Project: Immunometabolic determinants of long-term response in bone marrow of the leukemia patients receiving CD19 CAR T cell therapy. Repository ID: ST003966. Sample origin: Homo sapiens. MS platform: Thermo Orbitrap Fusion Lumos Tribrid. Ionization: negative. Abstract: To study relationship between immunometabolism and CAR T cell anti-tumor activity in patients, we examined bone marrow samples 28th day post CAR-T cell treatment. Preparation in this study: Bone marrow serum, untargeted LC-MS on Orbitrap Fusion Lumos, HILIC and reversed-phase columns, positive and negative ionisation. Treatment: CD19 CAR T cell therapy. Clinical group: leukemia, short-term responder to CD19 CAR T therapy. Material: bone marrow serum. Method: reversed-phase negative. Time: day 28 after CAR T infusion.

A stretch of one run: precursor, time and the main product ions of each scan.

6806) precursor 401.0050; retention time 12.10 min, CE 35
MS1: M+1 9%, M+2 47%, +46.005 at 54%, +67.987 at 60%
m/z | Relative intensity (%)
228.989 | 100
256.983 | 97
276.989 | 74
248.995 | 52
190.992 | 40
296.996 | 34
154.992 | 33
116.995 | 31
92.995 | 29
178.992 | 26
182.987 | 26
252.989 | 24
340.982 | 24
112.985 | 24

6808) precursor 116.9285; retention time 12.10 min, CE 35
m/z | Relative intensity (%)
99.925 | 100
116.928 | 52
100.925 | 7

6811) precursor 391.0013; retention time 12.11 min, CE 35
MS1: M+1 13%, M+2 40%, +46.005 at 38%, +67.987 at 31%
m/z | Relative intensity (%)
266.986 | 100
286.992 | 34
216.989 | 28
92.995 | 11
112.985 | 10
116.995 | 9
178.993 | 9
68.995 | 8
330.981 | 8
302.986 | 7
306.999 | 7
170.987 | 7
264.989 | 7
218.986 | 7

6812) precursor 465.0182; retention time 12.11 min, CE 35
m/z | Relative intensity (%)
300.990 | 100
96.960 | 85
280.983 | 75
252.989 | 75
272.995 | 73
320.996 | 62
341.002 | 39
228.989 | 28
290.986 | 25
266.985 | 24
170.987 | 24
255.004 | 23
216.989 | 23
281.020 | 22

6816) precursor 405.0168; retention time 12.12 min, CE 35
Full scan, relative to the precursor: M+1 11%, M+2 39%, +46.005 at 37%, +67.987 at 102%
m/z | Relative intensity (%)
240.988 | 100
260.995 | 88
281.001 | 77
254.985 | 73
204.989 | 34
92.995 | 31
154.992 | 27
192.989 | 24
301.007 | 23
68.995 | 22
112.985 | 18
228.989 | 18
278.985 | 18
146.987 | 15

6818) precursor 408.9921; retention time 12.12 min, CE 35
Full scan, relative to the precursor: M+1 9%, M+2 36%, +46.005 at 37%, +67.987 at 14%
m/z | Relative intensity (%)
304.982 | 100
68.995 | 27
324.988 | 23
254.985 | 22
170.987 | 19
92.995 | 18
216.989 | 18
252.989 | 16
221.002 | 15
192.989 | 15
112.985 | 15
328.983 | 14
218.987 | 14
146.987 | 13

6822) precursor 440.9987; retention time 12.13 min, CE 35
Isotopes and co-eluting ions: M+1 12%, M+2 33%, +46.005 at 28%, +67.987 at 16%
m/z | Relative intensity (%)
316.982 | 100
266.985 | 80
116.995 | 28
336.988 | 27
268.983 | 13
92.995 | 11
292.983 | 10
204.989 | 10
112.985 | 9
68.995 | 9
312.989 | 9
356.995 | 9
128.996 | 9
272.996 | 9

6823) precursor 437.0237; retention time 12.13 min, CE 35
m/z | Relative intensity (%)
272.994 | 100
266.985 | 74
252.989 | 67
293.001 | 62
216.988 | 53
313.007 | 33
204.989 | 30
154.992 | 26
192.988 | 26
92.995 | 23
290.986 | 23
112.985 | 21
68.995 | 20
108.990 | 17

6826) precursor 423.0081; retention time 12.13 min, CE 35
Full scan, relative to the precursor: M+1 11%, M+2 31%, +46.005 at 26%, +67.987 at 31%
m/z | Relative intensity (%)
278.986 | 100
298.992 | 61
318.999 | 20
248.995 | 15
116.995 | 9
228.989 | 9
281.248 | 9
266.986 | 7
92.995 | 7
314.986 | 7
250.994 | 7
108.990 | 7
204.989 | 6
342.980 | 6

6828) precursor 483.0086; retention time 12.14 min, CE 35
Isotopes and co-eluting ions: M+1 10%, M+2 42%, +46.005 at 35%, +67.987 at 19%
m/z | Relative intensity (%)
290.985 | 100
318.980 | 95
279.004 | 55
338.986 | 54
252.988 | 43
358.992 | 39
299.010 | 38
272.994 | 35
258.998 | 31
268.983 | 26
240.989 | 24
319.017 | 24
310.991 | 21
154.992 | 21

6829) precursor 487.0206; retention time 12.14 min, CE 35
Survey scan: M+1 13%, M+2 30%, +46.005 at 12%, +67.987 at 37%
m/z | Relative intensity (%)
302.985 | 100
322.991 | 91
342.998 | 47
363.004 | 21
272.995 | 15
112.985 | 11
252.989 | 10
266.985 | 9
316.982 | 9
204.989 | 8
68.995 | 7
92.995 | 7
338.986 | 7
290.985 | 7

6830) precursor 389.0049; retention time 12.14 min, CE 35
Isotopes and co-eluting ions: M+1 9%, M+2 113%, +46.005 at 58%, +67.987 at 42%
m/z | Relative intensity (%)
92.995 | 100
216.988 | 93
152.996 | 83
178.992 | 82
244.983 | 81
170.987 | 79
173.002 | 79
120.990 | 73
154.992 | 61
194.987 | 57
264.989 | 57
68.995 | 54
140.996 | 53
128.996 | 53

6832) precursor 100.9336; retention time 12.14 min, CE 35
m/z | Relative intensity (%)
100.933 | 100
83.930 | 63

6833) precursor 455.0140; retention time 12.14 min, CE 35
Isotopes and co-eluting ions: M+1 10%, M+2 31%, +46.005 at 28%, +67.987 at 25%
m/z | Relative intensity (%)
290.986 | 100
310.992 | 53
330.999 | 32
240.989 | 12
146.987 | 8
112.985 | 8
68.995 | 8
92.995 | 7
351.004 | 7
354.981 | 7
281.002 | 6
192.989 | 5
282.998 | 5
266.987 | 5

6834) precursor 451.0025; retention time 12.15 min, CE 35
m/z | Relative intensity (%)
306.980 | 100
240.988 | 86
278.985 | 81
326.986 | 57
267.004 | 55
246.998 | 50
287.010 | 37
92.995 | 32
204.989 | 30
260.995 | 27
346.993 | 26
228.989 | 26
170.987 | 25
307.016 | 24

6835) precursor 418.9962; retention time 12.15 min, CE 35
m/z | Relative intensity (%)
228.989 | 100
266.985 | 88
294.980 | 60
255.004 | 58
314.986 | 39
154.992 | 39
234.998 | 37
248.995 | 35
244.983 | 33
178.992 | 32
112.985 | 30
108.990 | 30
92.995 | 30
216.988 | 29

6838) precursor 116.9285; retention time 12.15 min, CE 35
m/z | Relative intensity (%)
99.925 | 100
116.928 | 67
100.925 | 7
73.029 | 5

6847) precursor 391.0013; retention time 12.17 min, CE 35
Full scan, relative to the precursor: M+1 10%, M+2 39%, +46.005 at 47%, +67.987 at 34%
m/z | Relative intensity (%)
266.986 | 100
286.992 | 32
216.989 | 28
116.995 | 14
112.985 | 12
92.995 | 12
68.995 | 11
218.987 | 9
162.998 | 9
306.999 | 9
128.996 | 9
180.989 | 9
178.992 | 8
302.986 | 8

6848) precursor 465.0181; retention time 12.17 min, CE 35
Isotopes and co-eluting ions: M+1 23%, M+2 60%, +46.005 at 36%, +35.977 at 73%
m/z | Relative intensity (%)
300.989 | 100
96.960 | 84
280.983 | 73
272.995 | 73
252.988 | 66
320.996 | 55
341.002 | 32
216.989 | 27
228.989 | 27
214.992 | 23
293.001 | 22
255.004 | 21
234.998 | 21
244.983 | 20

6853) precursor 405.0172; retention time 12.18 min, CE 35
m/z | Relative intensity (%)
240.988 | 100
260.994 | 92
254.985 | 76
281.000 | 76
204.988 | 35
92.995 | 32
154.992 | 25
192.989 | 25
112.985 | 19
146.987 | 19
278.985 | 18
116.995 | 18
301.008 | 18
170.987 | 16

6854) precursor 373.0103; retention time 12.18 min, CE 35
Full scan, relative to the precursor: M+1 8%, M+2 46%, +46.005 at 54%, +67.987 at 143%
m/z | Relative intensity (%)
228.988 | 100
248.995 | 58
266.985 | 34
92.995 | 32
269.001 | 27
242.985 | 25
154.992 | 25
178.992 | 24
68.995 | 23
216.989 | 21
264.988 | 21
112.985 | 18
192.988 | 17
116.995 | 15

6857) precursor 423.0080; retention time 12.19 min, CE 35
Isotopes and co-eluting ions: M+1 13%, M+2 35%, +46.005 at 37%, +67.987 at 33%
m/z | Relative intensity (%)
278.986 | 100
298.992 | 67
318.998 | 19
92.995 | 12
248.995 | 11
112.985 | 10
228.989 | 10
192.989 | 8
339.005 | 8
68.995 | 8
116.995 | 7
314.986 | 7
342.981 | 7
204.989 | 7

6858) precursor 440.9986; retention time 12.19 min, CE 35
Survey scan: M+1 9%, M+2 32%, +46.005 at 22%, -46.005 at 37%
m/z | Relative intensity (%)
316.983 | 100
266.986 | 81
116.995 | 21
336.989 | 20
192.989 | 14
92.995 | 13
252.990 | 10
314.986 | 10
228.989 | 9
112.985 | 9
356.995 | 9
232.984 | 9
264.990 | 8
216.989 | 7

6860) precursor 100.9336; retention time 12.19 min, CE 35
m/z | Relative intensity (%)
100.933 | 100
83.930 | 64

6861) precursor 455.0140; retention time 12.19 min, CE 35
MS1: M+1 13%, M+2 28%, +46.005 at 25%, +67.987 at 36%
m/z | Relative intensity (%)
290.986 | 100
310.992 | 50
330.999 | 30
240.989 | 15
112.985 | 10
351.005 | 8
92.995 | 8
216.989 | 7
128.996 | 7
154.992 | 7
260.995 | 6
186.998 | 6
268.984 | 6
68.995 | 6

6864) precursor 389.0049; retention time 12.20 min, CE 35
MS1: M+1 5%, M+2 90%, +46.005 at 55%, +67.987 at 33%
m/z | Relative intensity (%)
152.996 | 100
120.990 | 97
173.002 | 88
216.989 | 81
92.995 | 74
244.983 | 68
161.002 | 66
132.990 | 64
170.987 | 58
140.996 | 53
178.992 | 52
264.990 | 52
214.993 | 48
128.996 | 46

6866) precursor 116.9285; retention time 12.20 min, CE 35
m/z | Relative intensity (%)
99.925 | 100
116.928 | 57
100.925 | 7
73.029 | 4

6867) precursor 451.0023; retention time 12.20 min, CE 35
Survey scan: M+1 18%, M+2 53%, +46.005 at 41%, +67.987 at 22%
m/z | Relative intensity (%)
306.980 | 100
240.988 | 86
278.985 | 81
326.986 | 62
267.004 | 49
246.998 | 43
287.010 | 41
260.995 | 36
112.985 | 34
92.995 | 31
216.989 | 27
108.990 | 26
186.998 | 25
346.992 | 25

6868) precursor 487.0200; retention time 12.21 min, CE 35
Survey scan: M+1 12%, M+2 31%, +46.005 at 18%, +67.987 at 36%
m/z | Relative intensity (%)
322.992 | 100
302.985 | 98
342.998 | 49
363.004 | 25
266.985 | 15
272.995 | 12
112.985 | 12
316.982 | 10
252.989 | 10
216.988 | 9
68.995 | 8
293.001 | 8
338.986 | 8
228.989 | 8

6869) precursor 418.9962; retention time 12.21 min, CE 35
m/z | Relative intensity (%)
228.988 | 100
266.985 | 75
294.980 | 56
255.004 | 48
154.992 | 38
178.992 | 34
234.998 | 33
314.986 | 28
248.995 | 28
216.989 | 28
92.995 | 28
275.010 | 26
170.987 | 24
112.985 | 23

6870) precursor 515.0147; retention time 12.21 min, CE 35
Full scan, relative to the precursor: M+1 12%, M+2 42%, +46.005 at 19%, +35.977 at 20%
m/z | Relative intensity (%)
302.985 | 100
330.980 | 92
350.986 | 83
264.989 | 54
291.004 | 50
322.992 | 47
311.010 | 45
370.992 | 42
331.017 | 36
270.998 | 34
284.995 | 34
305.001 | 33
112.985 | 27
228.989 | 26

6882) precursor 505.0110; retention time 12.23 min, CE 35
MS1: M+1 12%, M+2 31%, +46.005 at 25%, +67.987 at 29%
m/z | Relative intensity (%)
340.982 | 100
360.989 | 44
290.986 | 24
380.995 | 16
112.985 | 13
216.989 | 12
266.986 | 11
292.984 | 10
236.995 | 9
170.987 | 8
146.987 | 8
92.995 | 8
192.989 | 8
312.990 | 8

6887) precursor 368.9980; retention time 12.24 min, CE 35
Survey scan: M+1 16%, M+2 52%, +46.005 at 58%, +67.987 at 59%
m/z | Relative intensity (%)
216.988 | 100
244.983 | 81
178.992 | 76
264.989 | 76
96.960 | 56
92.995 | 31
205.007 | 28
328.982 | 27
154.992 | 25
185.002 | 23
198.998 | 23
116.995 | 22
68.995 | 21
284.996 | 21

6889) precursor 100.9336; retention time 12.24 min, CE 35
m/z | Relative intensity (%)
100.933 | 100
83.930 | 59

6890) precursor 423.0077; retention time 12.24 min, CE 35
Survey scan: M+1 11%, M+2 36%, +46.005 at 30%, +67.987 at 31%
m/z | Relative intensity (%)
278.986 | 100
298.992 | 68
318.998 | 18
248.995 | 15
92.995 | 14
228.989 | 14
154.992 | 11
146.987 | 9
266.986 | 9
116.995 | 8
302.987 | 8
342.981 | 8
339.005 | 7
128.996 | 7

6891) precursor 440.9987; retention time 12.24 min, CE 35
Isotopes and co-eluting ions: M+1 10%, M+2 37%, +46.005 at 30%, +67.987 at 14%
m/z | Relative intensity (%)
316.982 | 100
266.985 | 77
336.988 | 25
116.995 | 20
252.989 | 15
92.995 | 14
192.988 | 13
228.989 | 10
268.983 | 10
154.992 | 10
240.989 | 10
112.985 | 9
314.986 | 9
272.996 | 9

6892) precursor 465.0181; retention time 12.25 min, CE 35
m/z | Relative intensity (%)
96.960 | 100
300.990 | 97
320.996 | 75
252.988 | 75
272.995 | 72
280.983 | 67
341.002 | 40
228.989 | 28
266.985 | 28
293.001 | 26
255.004 | 26
216.989 | 25
170.987 | 25
94.994 | 25

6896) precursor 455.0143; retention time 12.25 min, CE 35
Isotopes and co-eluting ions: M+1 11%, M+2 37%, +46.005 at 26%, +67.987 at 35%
m/z | Relative intensity (%)
290.986 | 100
310.992 | 52
330.999 | 36
240.989 | 14
170.987 | 8
216.989 | 8
351.005 | 7
68.995 | 7
254.985 | 7
204.989 | 7
112.985 | 7
186.999 | 7
326.986 | 7
146.987 | 6

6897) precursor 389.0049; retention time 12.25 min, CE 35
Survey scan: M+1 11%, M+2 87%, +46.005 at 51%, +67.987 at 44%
m/z | Relative intensity (%)
216.988 | 100
173.002 | 98
152.996 | 95
120.990 | 86
132.990 | 71
178.992 | 71
244.983 | 65
92.995 | 64
140.996 | 61
161.002 | 60
128.996 | 46
170.987 | 43
142.992 | 43
68.995 | 41

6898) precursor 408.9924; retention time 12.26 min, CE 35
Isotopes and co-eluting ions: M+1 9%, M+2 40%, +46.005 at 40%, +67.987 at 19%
m/z | Relative intensity (%)
304.982 | 100
68.995 | 21
100.933 | 18
216.988 | 18
92.995 | 17
254.985 | 17
260.995 | 17
302.984 | 14
265.008 | 14
108.990 | 14
112.985 | 13
228.989 | 13
324.989 | 13
240.990 | 13

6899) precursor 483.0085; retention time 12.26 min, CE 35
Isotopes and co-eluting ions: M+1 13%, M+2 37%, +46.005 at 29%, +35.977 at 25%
m/z | Relative intensity (%)
290.985 | 100
318.980 | 95
338.986 | 54
252.989 | 47
358.992 | 43
279.004 | 42
272.995 | 31
299.011 | 31
319.017 | 23
240.989 | 22
268.983 | 21
216.989 | 20
258.998 | 20
228.989 | 19

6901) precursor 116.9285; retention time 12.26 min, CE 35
m/z | Relative intensity (%)
99.925 | 100
116.928 | 59
100.925 | 8
73.029 | 5

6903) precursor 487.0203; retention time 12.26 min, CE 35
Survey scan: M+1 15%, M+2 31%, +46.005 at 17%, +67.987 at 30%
m/z | Relative intensity (%)
302.986 | 100
322.992 | 90
342.998 | 44
363.004 | 26
266.986 | 15
272.995 | 12
316.983 | 11
216.989 | 11
278.987 | 10
92.995 | 9
68.995 | 9
112.985 | 9
204.989 | 9
228.989 | 9

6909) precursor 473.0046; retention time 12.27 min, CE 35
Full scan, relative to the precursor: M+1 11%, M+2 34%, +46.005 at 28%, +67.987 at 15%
m/z | Relative intensity (%)
328.982 | 100
348.988 | 35
278.985 | 22
205.159 | 18
204.989 | 14
368.995 | 14
280.983 | 11
186.998 | 11
112.985 | 11
68.995 | 9
265.008 | 9
298.992 | 9
300.989 | 9
92.995 | 9

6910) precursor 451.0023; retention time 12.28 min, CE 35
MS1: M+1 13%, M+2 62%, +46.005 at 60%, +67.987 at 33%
m/z | Relative intensity (%)
306.980 | 100
240.988 | 85
278.985 | 72
326.986 | 50
260.994 | 46
267.004 | 44
287.010 | 33
246.998 | 31
92.995 | 30
298.992 | 29
204.989 | 27
346.992 | 25
210.998 | 22
154.992 | 22

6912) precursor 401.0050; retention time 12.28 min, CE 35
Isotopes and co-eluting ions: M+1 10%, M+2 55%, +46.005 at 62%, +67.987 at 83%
m/z | Relative intensity (%)
228.989 | 100
256.983 | 91
276.989 | 68
248.995 | 47
340.982 | 38
154.992 | 37
296.996 | 34
190.992 | 33
210.998 | 31
108.990 | 27
178.992 | 27
266.985 | 25
116.995 | 24
112.985 | 24

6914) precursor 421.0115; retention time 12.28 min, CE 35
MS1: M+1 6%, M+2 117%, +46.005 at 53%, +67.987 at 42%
m/z | Relative intensity (%)
256.983 | 100
228.988 | 92
276.989 | 71
152.996 | 66
296.996 | 59
178.992 | 55
266.985 | 54
92.995 | 52
248.995 | 52
146.987 | 51
154.992 | 49
180.989 | 47
128.996 | 47
340.982 | 46

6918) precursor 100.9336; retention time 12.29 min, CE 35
m/z | Relative intensity (%)
100.933 | 100
83.930 | 60

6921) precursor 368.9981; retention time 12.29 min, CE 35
m/z | Relative intensity (%)
244.983 | 100
216.988 | 95
264.989 | 94
178.992 | 75
96.960 | 51
328.982 | 37
205.007 | 32
92.995 | 31
154.992 | 27
284.995 | 25
288.989 | 22
116.995 | 21
68.995 | 21
108.990 | 20

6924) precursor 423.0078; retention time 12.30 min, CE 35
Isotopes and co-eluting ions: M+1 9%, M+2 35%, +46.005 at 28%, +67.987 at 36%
m/z | Relative intensity (%)
278.985 | 100
298.992 | 59
318.999 | 20
92.995 | 15
248.996 | 13
228.989 | 12
112.985 | 10
116.995 | 10
266.986 | 10
204.989 | 10
180.989 | 8
154.992 | 8
281.248 | 7
250.993 | 7

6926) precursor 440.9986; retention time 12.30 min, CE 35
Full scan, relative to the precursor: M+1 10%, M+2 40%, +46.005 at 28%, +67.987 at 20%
m/z | Relative intensity (%)
316.982 | 100
266.985 | 79
336.989 | 37
116.995 | 25
92.995 | 14
112.985 | 13
252.989 | 13
268.983 | 12
68.995 | 12
192.989 | 10
264.989 | 10
146.987 | 9
272.995 | 9
314.985 | 8

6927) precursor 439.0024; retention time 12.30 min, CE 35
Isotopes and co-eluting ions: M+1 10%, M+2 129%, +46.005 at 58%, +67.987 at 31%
m/z | Relative intensity (%)
266.985 | 100
228.988 | 80
170.987 | 71
92.995 | 60
294.980 | 59
152.996 | 54
192.989 | 51
248.995 | 49
173.002 | 47
128.996 | 44
216.989 | 44
314.986 | 42
146.987 | 41
112.985 | 40

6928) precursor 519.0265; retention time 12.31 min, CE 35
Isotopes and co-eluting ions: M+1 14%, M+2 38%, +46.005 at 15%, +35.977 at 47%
m/z | Relative intensity (%)
314.985 | 100
334.992 | 89
354.998 | 59
375.004 | 38
328.982 | 21
395.009 | 15
204.989 | 14
112.985 | 13
266.986 | 13
92.995 | 12
278.985 | 11
290.987 | 11
286.992 | 10
228.990 | 9

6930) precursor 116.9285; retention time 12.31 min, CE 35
m/z | Relative intensity (%)
99.925 | 100
116.928 | 58
100.925 | 8
73.029 | 4

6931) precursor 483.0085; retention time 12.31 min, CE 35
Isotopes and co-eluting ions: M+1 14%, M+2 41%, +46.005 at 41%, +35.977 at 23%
m/z | Relative intensity (%)
290.985 | 100
318.980 | 94
338.986 | 74
279.004 | 62
252.989 | 53
358.992 | 41
272.995 | 39
268.983 | 35
299.011 | 34
216.989 | 27
378.999 | 25
204.989 | 24
266.985 | 24
319.016 | 23

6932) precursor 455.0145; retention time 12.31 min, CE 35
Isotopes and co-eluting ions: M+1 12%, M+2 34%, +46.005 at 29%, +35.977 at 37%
m/z | Relative intensity (%)
290.986 | 100
310.992 | 57
330.999 | 30
240.989 | 13
281.001 | 12
204.989 | 11
112.985 | 10
92.995 | 9
128.996 | 8
304.982 | 8
146.987 | 8
266.986 | 8
351.005 | 7
68.995 | 7

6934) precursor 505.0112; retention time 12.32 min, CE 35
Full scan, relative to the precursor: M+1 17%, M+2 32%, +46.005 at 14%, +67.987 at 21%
m/z | Relative intensity (%)
340.982 | 100
360.989 | 41
290.986 | 32
380.994 | 22
112.985 | 11
292.984 | 9
401.002 | 9
228.990 | 8
216.989 | 8
312.990 | 7
301.009 | 7
257.003 | 7
229.008 | 7
318.980 | 7

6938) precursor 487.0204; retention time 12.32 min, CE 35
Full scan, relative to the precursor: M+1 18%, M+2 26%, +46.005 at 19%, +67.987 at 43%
m/z | Relative intensity (%)
302.985 | 100
322.992 | 96
342.998 | 42
363.004 | 18
266.985 | 16
272.995 | 15
112.985 | 12
316.982 | 11
228.989 | 11
252.989 | 10
293.001 | 8
216.988 | 8
290.986 | 8
274.993 | 8

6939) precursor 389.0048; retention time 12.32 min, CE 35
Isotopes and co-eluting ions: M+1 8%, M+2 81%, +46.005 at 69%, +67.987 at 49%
m/z | Relative intensity (%)
216.988 | 100
173.002 | 99
92.995 | 94
132.990 | 86
152.996 | 82
244.983 | 79
178.992 | 76
120.990 | 70
180.989 | 64
170.987 | 63
146.987 | 60
161.002 | 55
142.992 | 50
103.000 | 50

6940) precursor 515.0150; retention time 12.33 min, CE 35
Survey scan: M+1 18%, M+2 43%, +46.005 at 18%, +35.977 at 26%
m/z | Relative intensity (%)
350.986 | 100
330.980 | 92
302.985 | 89
264.988 | 65
322.992 | 53
284.995 | 46
370.992 | 45
331.017 | 45
291.004 | 42
311.011 | 41
305.001 | 30
216.989 | 28
270.998 | 27
170.987 | 24

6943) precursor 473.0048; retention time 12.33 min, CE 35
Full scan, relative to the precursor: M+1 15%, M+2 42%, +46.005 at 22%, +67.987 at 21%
m/z | Relative intensity (%)
328.983 | 100
348.989 | 34
278.985 | 20
205.159 | 13
368.995 | 12
92.995 | 11
298.992 | 10
252.989 | 10
68.995 | 10
204.989 | 9
112.985 | 9
170.987 | 8
304.984 | 8
180.990 | 8

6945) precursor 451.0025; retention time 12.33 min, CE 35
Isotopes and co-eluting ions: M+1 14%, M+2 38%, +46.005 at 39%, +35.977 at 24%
m/z | Relative intensity (%)
306.980 | 100
240.988 | 85
278.985 | 65
326.986 | 49
267.004 | 44
287.010 | 37
246.998 | 35
204.989 | 30
92.995 | 30
260.995 | 30
112.985 | 26
307.017 | 24
346.992 | 23
146.987 | 22

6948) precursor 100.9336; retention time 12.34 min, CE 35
m/z | Relative intensity (%)
100.933 | 100
83.930 | 68

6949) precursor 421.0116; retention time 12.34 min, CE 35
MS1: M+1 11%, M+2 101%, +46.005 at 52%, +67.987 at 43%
m/z | Relative intensity (%)
228.989 | 100
256.983 | 79
276.989 | 72
266.985 | 64
92.995 | 59
248.995 | 56
296.996 | 51
146.987 | 50
340.982 | 47
180.989 | 47
152.996 | 45
178.992 | 45
128.996 | 44
170.987 | 43

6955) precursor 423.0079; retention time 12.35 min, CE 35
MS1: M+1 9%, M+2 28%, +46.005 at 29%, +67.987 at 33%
m/z | Relative intensity (%)
278.986 | 100
298.992 | 77
318.999 | 22
92.995 | 16
281.248 | 14
248.995 | 13
228.989 | 13
204.989 | 12
68.995 | 11
154.992 | 11
116.995 | 10
314.986 | 9
250.993 | 9
108.990 | 8

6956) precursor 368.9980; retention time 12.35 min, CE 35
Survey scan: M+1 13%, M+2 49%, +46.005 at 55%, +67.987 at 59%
m/z | Relative intensity (%)
244.983 | 100
264.989 | 91
216.988 | 78
178.992 | 58
92.995 | 33
96.960 | 27
205.007 | 22
166.992 | 21
116.995 | 20
328.983 | 20
185.001 | 20
192.989 | 18
288.989 | 17
240.989 | 17

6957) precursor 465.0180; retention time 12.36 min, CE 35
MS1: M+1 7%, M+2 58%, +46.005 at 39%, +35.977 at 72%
m/z | Relative intensity (%)
96.960 | 100
300.990 | 91
272.995 | 69
320.996 | 68
280.983 | 61
252.989 | 58
341.002 | 34
228.989 | 26
108.990 | 24
112.985 | 23
244.983 | 22
255.004 | 21
266.986 | 21
170.987 | 19

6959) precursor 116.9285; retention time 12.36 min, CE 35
m/z | Relative intensity (%)
99.925 | 100
116.928 | 63
100.925 | 8
73.029 | 5

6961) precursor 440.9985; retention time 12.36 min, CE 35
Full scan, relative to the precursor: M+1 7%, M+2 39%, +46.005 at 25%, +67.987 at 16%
m/z | Relative intensity (%)
316.982 | 100
266.985 | 94
336.988 | 33
116.995 | 29
192.989 | 13
112.985 | 13
272.995 | 12
100.933 | 12
228.989 | 12
268.983 | 11
356.994 | 11
204.989 | 11
240.989 | 10
314.985 | 10

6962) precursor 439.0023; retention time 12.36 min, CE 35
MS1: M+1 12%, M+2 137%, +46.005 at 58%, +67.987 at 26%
m/z | Relative intensity (%)
266.985 | 100
228.989 | 68
170.987 | 62
192.989 | 61
294.981 | 57
128.996 | 57
314.987 | 56
152.996 | 56
146.987 | 53
178.993 | 46
173.002 | 46
92.995 | 42
216.989 | 41
248.995 | 40

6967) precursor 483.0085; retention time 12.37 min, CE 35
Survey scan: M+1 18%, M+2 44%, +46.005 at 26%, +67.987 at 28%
m/z | Relative intensity (%)
318.980 | 100
290.985 | 91
338.986 | 62
252.988 | 49
272.995 | 39
279.004 | 39
299.011 | 33
358.992 | 33
310.992 | 26
240.989 | 25
216.989 | 24
112.985 | 21
146.987 | 19
228.989 | 19

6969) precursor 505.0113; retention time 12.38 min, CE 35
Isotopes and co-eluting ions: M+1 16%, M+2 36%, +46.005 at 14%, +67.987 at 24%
m/z | Relative intensity (%)
340.982 | 100
360.989 | 40
290.986 | 33
380.995 | 21
112.985 | 11
401.001 | 10
68.995 | 10
216.990 | 9
204.989 | 9
310.992 | 9
296.996 | 8
146.987 | 8
92.995 | 8
257.003 | 8

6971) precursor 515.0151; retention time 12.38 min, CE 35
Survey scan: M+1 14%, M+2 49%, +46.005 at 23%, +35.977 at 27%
m/z | Relative intensity (%)
302.986 | 100
350.986 | 81
330.980 | 72
264.988 | 51
322.991 | 46
291.004 | 41
370.992 | 41
311.011 | 34
284.995 | 34
112.985 | 29
248.995 | 27
305.001 | 27
331.016 | 25
270.998 | 24

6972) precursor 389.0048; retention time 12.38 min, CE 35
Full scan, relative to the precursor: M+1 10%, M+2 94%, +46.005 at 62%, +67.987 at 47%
m/z | Relative intensity (%)
216.988 | 100
152.996 | 83
92.995 | 80
178.992 | 72
161.002 | 70
173.002 | 70
244.983 | 68
120.990 | 67
170.987 | 61
264.989 | 58
132.990 | 49
68.995 | 49
128.996 | 48
154.992 | 45

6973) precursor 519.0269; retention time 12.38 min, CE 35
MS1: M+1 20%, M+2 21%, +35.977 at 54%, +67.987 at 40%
m/z | Relative intensity (%)
314.985 | 100
334.992 | 77
354.997 | 67
375.004 | 35
297.243 | 26
328.982 | 20
395.011 | 15
278.986 | 14
284.995 | 13
112.985 | 12
266.985 | 12
251.237 | 11
68.995 | 10
305.001 | 10

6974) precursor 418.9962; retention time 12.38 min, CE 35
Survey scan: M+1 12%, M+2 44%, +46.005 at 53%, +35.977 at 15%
m/z | Relative intensity (%)
228.988 | 100
266.985 | 83
294.980 | 76
154.992 | 45
255.004 | 41
234.998 | 38
216.988 | 38
248.994 | 37
314.987 | 32
178.992 | 32
92.995 | 30
244.983 | 30
290.986 | 28
68.995 | 28

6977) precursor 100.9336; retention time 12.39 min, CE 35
m/z | Relative intensity (%)
100.933 | 100
83.930 | 60

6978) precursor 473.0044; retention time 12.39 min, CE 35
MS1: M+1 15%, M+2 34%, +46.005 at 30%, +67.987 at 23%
m/z | Relative intensity (%)
328.982 | 100
348.989 | 45
278.985 | 17
205.159 | 16
368.995 | 14
252.989 | 11
204.989 | 11
92.995 | 11
112.985 | 11
298.992 | 11
240.989 | 9
146.987 | 9
170.987 | 9
68.995 | 8

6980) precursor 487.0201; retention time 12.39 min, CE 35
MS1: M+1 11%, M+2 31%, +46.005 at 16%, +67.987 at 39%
m/z | Relative intensity (%)
302.985 | 100
322.992 | 99
342.998 | 44
363.004 | 23
266.985 | 20
272.994 | 13
204.989 | 13
68.995 | 12
92.995 | 11
252.989 | 11
216.989 | 11
316.982 | 11
293.002 | 10
228.989 | 9

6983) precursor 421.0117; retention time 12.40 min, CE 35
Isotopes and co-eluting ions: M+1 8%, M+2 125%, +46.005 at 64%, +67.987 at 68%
m/z | Relative intensity (%)
228.989 | 100
256.983 | 85
248.995 | 82
340.982 | 70
266.985 | 69
276.990 | 62
146.987 | 61
152.996 | 61
178.992 | 60
92.995 | 60
128.996 | 52
296.996 | 51
116.995 | 50
210.998 | 49

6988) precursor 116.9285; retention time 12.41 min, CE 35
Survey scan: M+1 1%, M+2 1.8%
m/z | Relative intensity (%)
99.925 | 100
116.928 | 63
100.925 | 9
73.029 | 6

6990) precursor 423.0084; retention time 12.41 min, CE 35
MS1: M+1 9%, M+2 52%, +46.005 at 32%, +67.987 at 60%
m/z | Relative intensity (%)
278.985 | 100
298.992 | 67
318.998 | 21
92.995 | 16
314.986 | 12
228.989 | 12
192.989 | 12
248.995 | 11
266.986 | 10
255.004 | 10
250.993 | 10
112.985 | 10
256.983 | 9
316.983 | 9

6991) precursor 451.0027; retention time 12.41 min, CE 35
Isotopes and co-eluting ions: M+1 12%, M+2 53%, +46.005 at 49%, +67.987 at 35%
m/z | Relative intensity (%)
306.980 | 100
240.989 | 95
278.985 | 79
326.986 | 60
267.004 | 46
260.995 | 37
287.010 | 35
246.998 | 33
92.995 | 33
204.989 | 32
228.989 | 30
112.985 | 29
154.992 | 27
170.987 | 26

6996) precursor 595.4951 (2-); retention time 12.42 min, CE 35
m/z | Relative intensity (%)
595.492 | 100
577.482 | 13
559.471 | 6
315.253 | 5
279.231 | 3
297.242 | 2
515.482 | 2
313.237 | 2
178.292 | 1
281.247 | 1
390.997 | 1
431.009 | 1
366.997 | 1
346.991 | 1

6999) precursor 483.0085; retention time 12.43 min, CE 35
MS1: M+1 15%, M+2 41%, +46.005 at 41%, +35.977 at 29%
m/z | Relative intensity (%)
290.985 | 100
318.980 | 90
338.986 | 66
252.988 | 46
279.004 | 39
272.995 | 38
358.992 | 33
299.011 | 27
216.989 | 26
268.983 | 26
310.992 | 26
319.016 | 25
170.987 | 21
240.988 | 20

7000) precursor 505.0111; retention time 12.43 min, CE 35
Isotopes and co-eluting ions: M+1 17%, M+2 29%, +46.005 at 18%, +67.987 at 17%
m/z | Relative intensity (%)
340.982 | 100
360.989 | 38
290.986 | 34
380.995 | 25
112.985 | 10
310.992 | 10
219.004 | 9
292.984 | 9
146.987 | 9
266.985 | 8
318.980 | 8
216.988 | 8
236.996 | 8
264.990 | 7

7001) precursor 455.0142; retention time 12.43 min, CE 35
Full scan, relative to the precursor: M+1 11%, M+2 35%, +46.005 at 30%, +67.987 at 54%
m/z | Relative intensity (%)
290.986 | 100
310.992 | 50
330.999 | 33
304.983 | 12
240.989 | 12
204.989 | 11
192.989 | 10
112.985 | 9
254.986 | 9
216.989 | 9
180.989 | 9
351.004 | 8
154.992 | 8
92.995 | 8

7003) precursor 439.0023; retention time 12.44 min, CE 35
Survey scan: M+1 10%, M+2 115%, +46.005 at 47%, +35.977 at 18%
m/z | Relative intensity (%)
170.987 | 100
266.985 | 97
228.989 | 94
294.980 | 72
92.995 | 64
152.996 | 58
204.989 | 57
154.992 | 56
192.989 | 52
216.989 | 51
112.985 | 50
142.992 | 49
178.993 | 48
173.002 | 47

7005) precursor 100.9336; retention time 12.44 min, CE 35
m/z | Relative intensity (%)
100.933 | 100
83.930 | 62

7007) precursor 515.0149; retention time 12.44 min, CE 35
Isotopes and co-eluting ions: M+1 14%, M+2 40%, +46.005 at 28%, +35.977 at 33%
m/z | Relative intensity (%)
302.985 | 100
350.986 | 93
330.980 | 88
322.992 | 60
291.004 | 55
264.988 | 55
370.992 | 52
284.995 | 43
305.002 | 38
112.985 | 35
390.999 | 33
311.011 | 32
170.987 | 31
204.989 | 29

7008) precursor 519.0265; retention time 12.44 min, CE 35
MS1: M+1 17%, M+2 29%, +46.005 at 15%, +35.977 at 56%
m/z | Relative intensity (%)
314.985 | 100
334.991 | 88
354.998 | 72
375.003 | 40
328.982 | 24
305.001 | 17
112.985 | 14
395.009 | 13
284.995 | 12
92.995 | 12
228.989 | 12
278.985 | 12
266.985 | 11
216.989 | 11
